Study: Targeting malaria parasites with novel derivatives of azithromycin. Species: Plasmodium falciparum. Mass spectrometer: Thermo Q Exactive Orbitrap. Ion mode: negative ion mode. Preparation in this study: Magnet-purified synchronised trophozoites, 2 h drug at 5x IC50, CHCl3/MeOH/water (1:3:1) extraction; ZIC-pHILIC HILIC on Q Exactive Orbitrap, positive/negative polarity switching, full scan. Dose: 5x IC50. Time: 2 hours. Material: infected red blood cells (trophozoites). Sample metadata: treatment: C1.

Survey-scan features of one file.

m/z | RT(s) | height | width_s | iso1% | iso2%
840.542 | 242 | 2.5e5 | 34 | - | -
183.139 | 243 | 5.9e5 | 13 | - | -
385.166 | 245 | 4.2e5 | 15 | - | -
157.124 | 246 | 1.1e7 | 9 | 10 | -
283.193 | 247 | 2.3e5 | 17 | - | -
763.563 | 248 | 1.6e6 | 36 | - | -
735.531 | 248 | 3.3e5 | 25 | - | -
169.124 | 248 | 2.3e5 | 14 | - | -
255.180 | 249 | 3.0e5 | 5 | - | -
255.278 | 250 | 4.2e5 | 17 | - | -
177.092 | 250 | 3.0e5 | 29 | - | -
764.573 | 251 | 4.3e5 | 24 | - | -
542.389 | 252 | 3.1e5 | 34 | - | -
143.108 | 254 | 3.4e6 | 9 | 9 | -
843.610 | 254 | 3.1e6 | 37 | 48 | -
806.557 | 254 | 3.0e5 | 39 | - | -
541.386 | 256 | 8.9e5 | 36 | - | -
668.487 | 257 | 7.0e5 | 37 | - | -
255.189 | 257 | 3.0e5 | 6 | - | -
584.358 | 260 | 9.2e5 | 19 | 40 | -
582.342 | 260 | 3.4e5 | 19 | - | -
669.490 | 261 | 3.6e5 | 36 | - | -
875.685 | 262 | 2.5e5 | 80 | 49 | -
242.176 | 263 | 2.7e5 | 8 | - | -
556.326 | 263 | 6.5e5 | 18 | 38 | -
155.108 | 264 | 3.1e5 | 23 | - | -
255.255 | 265 | 2.6e5 | 21 | - | -
129.092 | 267 | 1.1e6 | 8 | 8 | -
255.180 | 269 | 3.2e5 | 7 | - | -
255.188 | 271 | 3.9e5 | 10 | - | -
255.270 | 271 | 2.7e5 | 16 | - | -
171.103 | 274 | 3.9e5 | 10 | - | -
255.285 | 274 | 2.5e5 | 10 | - | -
713.474 | 275 | 1.1e6 | 40 | - | -
237.125 | 275 | 6.9e5 | 12 | 13 | -
845.626 | 275 | 2.7e5 | 6 | - | -
715.468 | 275 | 2.7e5 | 7 | - | -
764.514 | 275 | 5.7e5 | 13 | - | -
739.500 | 277 | 2.7e6 | 15 | 49 | 14
677.497 | 277 | 2.2e6 | 9 | 40 | 11
115.077 | 278 | 1.8e6 | 6 | 7 | -
451.329 | 279 | 1.8e7 | 6 | 27 | 4
513.330 | 279 | 1.2e7 | 6 | - | -
514.328 | 279 | 7.3e6 | 6 | 24 | 4
487.306 | 279 | 6.5e6 | 10 | 27 | 33
229.156 | 279 | 4.2e6 | 5 | 11 | -
634.322 | 279 | 5.2e5 | 4 | 39 | -
298.190 | 279 | 3.6e5 | 3 | - | -
681.492 | 279 | 3.4e5 | 4 | - | -
473.311 | 279 | 3.1e5 | 6 | - | -
597.387 | 279 | 3.0e5 | 4 | - | -
143.071 | 279 | 3.0e5 | 5 | - | -
187.098 | 279 | 2.6e5 | 6 | - | -
157.087 | 279 | 2.4e5 | 8 | - | -
225.161 | 280 | 1.6e7 | 12 | 12 | 1
528.268 | 280 | 2.2e6 | 5 | 24 | 6
371.219 | 280 | 1.5e6 | 5 | 16 | -
474.236 | 280 | 5.2e5 | 4 | 27 | -
185.106 | 280 | 3.4e5 | 5 | 25 | -
391.210 | 280 | 2.5e5 | 4 | - | -
233.103 | 280 | 2.4e5 | 5 | - | -
165.020 | 283 | 5.6e5 | 27 | - | -
164.036 | 285 | 5.8e5 | 59 | - | -
169.098 | 289 | 3.1e5 | 48 | 8 | -
764.514 | 289 | 2.5e5 | 5 | - | -
100.986 | 296 | 2.0e6 | 27 | - | -
100.986 | 309 | 2.3e6 | 9 | - | -
100.986 | 327 | 2.8e6 | 14 | - | -
116.929 | 348 | 3.3e5 | 155 | - | -
100.986 | 351 | 3.3e6 | 23 | - | -
162.960 | 351 | 8.7e5 | 114 | - | -
100.986 | 358 | 3.4e6 | 5 | - | -
665.779 | 361 | 2.4e5 | 109 | - | -
579.812 | 370 | 2.5e5 | 107 | 13 | -
378.886 | 374 | 3.9e5 | 136 | 7 | -
400.868 | 377 | 3.6e6 | 128 | - | -
228.932 | 377 | 3.5e6 | 136 | - | -
100.986 | 377 | 3.5e6 | 19 | 2 | -
294.904 | 377 | 2.5e6 | 135 | - | -
206.950 | 377 | 2.3e6 | 136 | - | -
312.915 | 377 | 1.2e6 | 135 | - | -
272.922 | 377 | 4.3e5 | 130 | - | -
140.978 | 378 | 1.5e6 | 135 | - | -
930.691 | 378 | 4.3e5 | 114 | - | -
347.886 | 390 | 1.6e6 | 122 | - | -
367.882 | 390 | 1.2e6 | 120 | - | -
612.797 | 390 | 1.1e6 | 125 | - | -
484.851 | 390 | 5.7e5 | 136 | - | -
559.815 | 392 | 2.6e5 | 104 | - | -
824.726 | 394 | 8.7e5 | 119 | - | -
121.030 | 396 | 1.1e6 | 5 | 8 | -
718.762 | 399 | 4.0e5 | 116 | - | -
546.824 | 401 | 3.7e5 | 128 | - | -
100.986 | 402 | 3.3e6 | 17 | - | -
440.861 | 403 | 1.1e6 | 134 | 6 | -
389.878 | 404 | 2.3e5 | 101 | - | -
268.925 | 411 | 2.4e5 | 129 | - | -
100.986 | 420 | 3.0e6 | 6 | - | -
100.986 | 423 | 3.1e6 | 7 | - | -
334.897 | 423 | 2.4e6 | 136 | - | -
